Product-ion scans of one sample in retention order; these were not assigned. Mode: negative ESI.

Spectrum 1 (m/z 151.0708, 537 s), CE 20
strong (>30%): 88.067 106.077
medium (5-30%): 86.051 151.070
weak (<5%): 75.924 96.856 113.020 122.952

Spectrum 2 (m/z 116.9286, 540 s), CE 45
strong (>30%): 99.925
medium (5-30%): 116.928
weak (<5%): 73.029

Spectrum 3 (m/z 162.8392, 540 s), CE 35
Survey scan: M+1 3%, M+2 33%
strong (>30%): 44.998 92.995 118.992
medium (5-30%): 89.095 134.005

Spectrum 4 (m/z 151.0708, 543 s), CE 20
strong (>30%): 88.067 106.077
medium (5-30%): 151.070
weak (<5%): 86.051

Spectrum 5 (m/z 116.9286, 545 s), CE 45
strong (>30%): 99.925
medium (5-30%): 116.928

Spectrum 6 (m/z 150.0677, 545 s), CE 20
strong (>30%): 87.063 88.067 105.074
medium (5-30%): 106.077 150.067
weak (<5%): 85.048

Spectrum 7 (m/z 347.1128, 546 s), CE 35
strong (>30%): 151.070 173.052
medium (5-30%): 88.067 106.077
weak (<5%): 146.070

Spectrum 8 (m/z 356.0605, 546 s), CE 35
strong (>30%): 205.997
medium (5-30%): 203.982 223.000 235.028 280.021
weak (<5%): 104.062 158.989 161.004 267.081 356.059

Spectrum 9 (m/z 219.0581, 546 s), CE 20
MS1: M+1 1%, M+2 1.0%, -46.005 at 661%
strong (>30%): 151.070 173.052
medium (5-30%): 88.067 106.077
weak (<5%): 146.070 191.050

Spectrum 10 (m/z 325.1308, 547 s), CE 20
strong (>30%): 173.052
medium (5-30%): 151.071

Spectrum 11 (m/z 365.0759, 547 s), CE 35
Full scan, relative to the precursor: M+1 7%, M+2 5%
strong (>30%): 231.008
medium (5-30%): 186.015 202.010 212.997 365.075
weak (<5%): 114.951 183.999 204.025 232.008 302.072 347.065

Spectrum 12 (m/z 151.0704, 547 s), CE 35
strong (>30%): 86.051 88.067 106.077

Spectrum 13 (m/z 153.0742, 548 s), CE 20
strong (>30%): 88.067 90.071 106.077 108.081
medium (5-30%): 153.074
weak (<5%): 86.051

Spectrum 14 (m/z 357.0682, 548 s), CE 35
strong (>30%): 104.062 106.077 196.017 223.000 267.081
medium (5-30%): 159.997 178.007 204.989 205.997 206.997 207.005 222.024 249.071 265.065 281.021 310.059 339.056 357.067

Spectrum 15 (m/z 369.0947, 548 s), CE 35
strong (>30%): 173.052
weak (<5%): 146.070 213.045

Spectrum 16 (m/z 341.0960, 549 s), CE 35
strong (>30%): 151.070 189.026 207.028 278.091 323.085
medium (5-30%): 88.067 106.077 267.103 296.102 341.096
weak (<5%): 77.025 180.045 224.063 225.979 249.093 275.157 302.947

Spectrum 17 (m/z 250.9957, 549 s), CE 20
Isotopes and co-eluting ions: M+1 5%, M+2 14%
strong (>30%): 116.928 207.005
medium (5-30%): 162.012 187.992 204.990 250.996
weak (<5%): 58.033 69.998 93.902 100.933 101.107 132.042 135.979 141.158 232.985

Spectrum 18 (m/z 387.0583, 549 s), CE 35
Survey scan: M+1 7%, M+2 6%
strong (>30%): 231.008
medium (5-30%): 212.997 252.990 271.000
weak (<5%): 202.009 232.008 369.047 387.057

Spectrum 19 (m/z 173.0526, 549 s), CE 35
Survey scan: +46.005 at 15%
strong (>30%): 104.062 106.077 146.070
medium (5-30%): 57.034 116.947 144.054 173.052
weak (<5%): 41.003 59.014 83.050 84.957 85.066 87.008 88.067 100.952 104.995 111.045 116.885

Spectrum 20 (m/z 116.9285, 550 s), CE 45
strong (>30%): 99.925
medium (5-30%): 116.928

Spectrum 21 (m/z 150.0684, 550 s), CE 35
strong (>30%): 85.048 87.063 88.067 105.074
medium (5-30%): 86.051 106.077

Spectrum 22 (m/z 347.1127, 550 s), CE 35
strong (>30%): 151.070 173.052
medium (5-30%): 88.067 106.077
weak (<5%): 146.070

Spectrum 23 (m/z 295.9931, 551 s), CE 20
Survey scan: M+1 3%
strong (>30%): 205.997
medium (5-30%): 161.004 174.956 179.015 203.982 223.004 250.995
weak (<5%): 89.941 117.963 145.930 158.988 161.894 207.005

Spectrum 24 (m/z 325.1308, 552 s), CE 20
strong (>30%): 173.052
medium (5-30%): 151.070

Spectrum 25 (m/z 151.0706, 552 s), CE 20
strong (>30%): 88.067 106.077
medium (5-30%): 151.071
weak (<5%): 86.051

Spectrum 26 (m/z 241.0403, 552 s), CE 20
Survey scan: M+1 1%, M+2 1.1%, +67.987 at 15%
strong (>30%): 173.052
weak (<5%): 97.079 104.953 117.948 150.915 195.973 233.936 241.040

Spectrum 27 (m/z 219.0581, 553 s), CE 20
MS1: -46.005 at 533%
strong (>30%): 151.070 173.052
medium (5-30%): 88.067 106.077 191.050
weak (<5%): 44.998 46.056 58.084 88.988 94.999 121.012 129.867 135.006 146.070

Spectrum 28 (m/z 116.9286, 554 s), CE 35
strong (>30%): 99.925 116.928
medium (5-30%): 73.029
weak (<5%): 59.014

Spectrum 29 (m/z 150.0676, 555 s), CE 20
strong (>30%): 87.063 88.067 105.074
medium (5-30%): 41.998 53.932 106.066 106.077 150.067

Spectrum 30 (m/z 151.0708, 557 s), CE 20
strong (>30%): 88.067 106.077
medium (5-30%): 151.070
weak (<5%): 86.051

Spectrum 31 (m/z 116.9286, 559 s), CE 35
strong (>30%): 99.925
medium (5-30%): 73.029 116.928
weak (<5%): 59.013

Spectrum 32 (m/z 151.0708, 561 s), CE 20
strong (>30%): 88.067 106.077
medium (5-30%): 151.070
weak (<5%): 86.051

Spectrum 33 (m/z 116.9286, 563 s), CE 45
strong (>30%): 99.925
medium (5-30%): 116.928

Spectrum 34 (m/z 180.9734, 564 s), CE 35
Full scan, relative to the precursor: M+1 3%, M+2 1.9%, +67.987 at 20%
strong (>30%): 44.998 92.920 92.993
medium (5-30%): 49.004 68.995 90.904 136.983

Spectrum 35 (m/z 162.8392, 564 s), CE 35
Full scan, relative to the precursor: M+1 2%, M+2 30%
strong (>30%): 44.998 92.995 118.992 162.838
medium (5-30%): 62.884 90.097

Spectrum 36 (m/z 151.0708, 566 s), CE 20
strong (>30%): 88.067 106.077
medium (5-30%): 151.070
weak (<5%): 86.051

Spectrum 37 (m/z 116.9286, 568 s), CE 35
strong (>30%): 99.925
medium (5-30%): 73.029 116.928

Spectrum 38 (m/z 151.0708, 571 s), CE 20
strong (>30%): 88.067 106.077
medium (5-30%): 151.070
weak (<5%): 86.051

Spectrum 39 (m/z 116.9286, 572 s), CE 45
strong (>30%): 99.925
medium (5-30%): 116.928

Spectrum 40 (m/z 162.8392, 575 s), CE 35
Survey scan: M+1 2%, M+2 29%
strong (>30%): 44.998 92.995 118.992
medium (5-30%): 94.909 111.130 118.964

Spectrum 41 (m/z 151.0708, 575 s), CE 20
strong (>30%): 88.067 106.077
medium (5-30%): 151.070
weak (<5%): 86.051

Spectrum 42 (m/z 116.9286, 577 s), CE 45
strong (>30%): 99.925
medium (5-30%): 116.928

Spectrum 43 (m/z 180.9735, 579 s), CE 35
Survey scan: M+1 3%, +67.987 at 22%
strong (>30%): 44.998 92.920 92.993
medium (5-30%): 49.004 136.983
weak (<5%): 68.995 90.904

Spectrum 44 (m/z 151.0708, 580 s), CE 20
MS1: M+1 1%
strong (>30%): 88.067 106.077
medium (5-30%): 151.070
weak (<5%): 86.051 133.060

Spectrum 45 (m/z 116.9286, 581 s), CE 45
strong (>30%): 99.925
medium (5-30%): 116.928

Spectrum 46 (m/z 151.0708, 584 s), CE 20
strong (>30%): 88.067 106.077
medium (5-30%): 151.070
weak (<5%): 86.051

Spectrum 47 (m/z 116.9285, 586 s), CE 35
strong (>30%): 99.925
medium (5-30%): 116.928
weak (<5%): 73.029

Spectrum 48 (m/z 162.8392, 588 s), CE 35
strong (>30%): 44.998 92.995 118.992
medium (5-30%): 45.948 77.978 78.072 91.019 100.998 110.032 118.044 142.939 152.815

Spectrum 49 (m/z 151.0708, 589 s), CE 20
strong (>30%): 88.067 106.077
medium (5-30%): 151.070
weak (<5%): 86.051 106.992

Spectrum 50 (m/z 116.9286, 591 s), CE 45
strong (>30%): 99.925
medium (5-30%): 116.928

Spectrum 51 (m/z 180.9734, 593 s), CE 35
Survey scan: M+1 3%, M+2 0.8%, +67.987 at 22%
strong (>30%): 44.998 92.920 92.993
medium (5-30%): 49.004 68.995 90.904 136.983

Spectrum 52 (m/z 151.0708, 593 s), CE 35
strong (>30%): 86.051 88.067 106.077
weak (<5%): 88.958 120.884 121.867

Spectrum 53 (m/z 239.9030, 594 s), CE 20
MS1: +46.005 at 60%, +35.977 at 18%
strong (>30%): 151.923
medium (5-30%): 43.902 45.993 52.051 56.028 79.887 153.093 224.115

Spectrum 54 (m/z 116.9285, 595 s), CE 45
strong (>30%): 99.925
medium (5-30%): 116.928

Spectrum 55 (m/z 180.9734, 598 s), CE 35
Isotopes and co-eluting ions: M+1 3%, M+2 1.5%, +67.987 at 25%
strong (>30%): 44.998 92.920 92.993
medium (5-30%): 49.004 68.995 136.983
weak (<5%): 90.904

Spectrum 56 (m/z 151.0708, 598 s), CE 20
strong (>30%): 88.067 106.077
medium (5-30%): 151.070
weak (<5%): 86.051 107.050

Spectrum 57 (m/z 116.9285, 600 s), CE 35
strong (>30%): 99.925 116.928
weak (<5%): 73.029

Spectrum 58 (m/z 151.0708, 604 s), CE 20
strong (>30%): 88.067 106.077
medium (5-30%): 151.070
weak (<5%): 40.006 86.051 107.050

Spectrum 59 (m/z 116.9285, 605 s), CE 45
strong (>30%): 99.925
medium (5-30%): 116.928

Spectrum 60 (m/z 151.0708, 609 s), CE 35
strong (>30%): 86.051 88.067 106.077
medium (5-30%): 108.021 109.029
weak (<5%): 55.982 73.052 75.005 114.070 135.156

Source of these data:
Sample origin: Homo sapiens
MS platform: Thermo Orbitrap Fusion Lumos Tribrid
Preparation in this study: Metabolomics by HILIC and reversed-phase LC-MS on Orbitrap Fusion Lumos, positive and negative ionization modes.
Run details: method: reversed-phase negative mode; treatment: rapamycin (mTOR inhibitor); health: leukemia, short-term responder to CD19 CAR T therapy; material: CAR-T cells; outcome: Short term responders
Project: Immunometabolism determinants of enhanced antileukemic activity upon rapamycin mediated mTOR inhibition in CAR-T cells of short-term responder leukemia patients receiving CD19 CAR T cell therapy
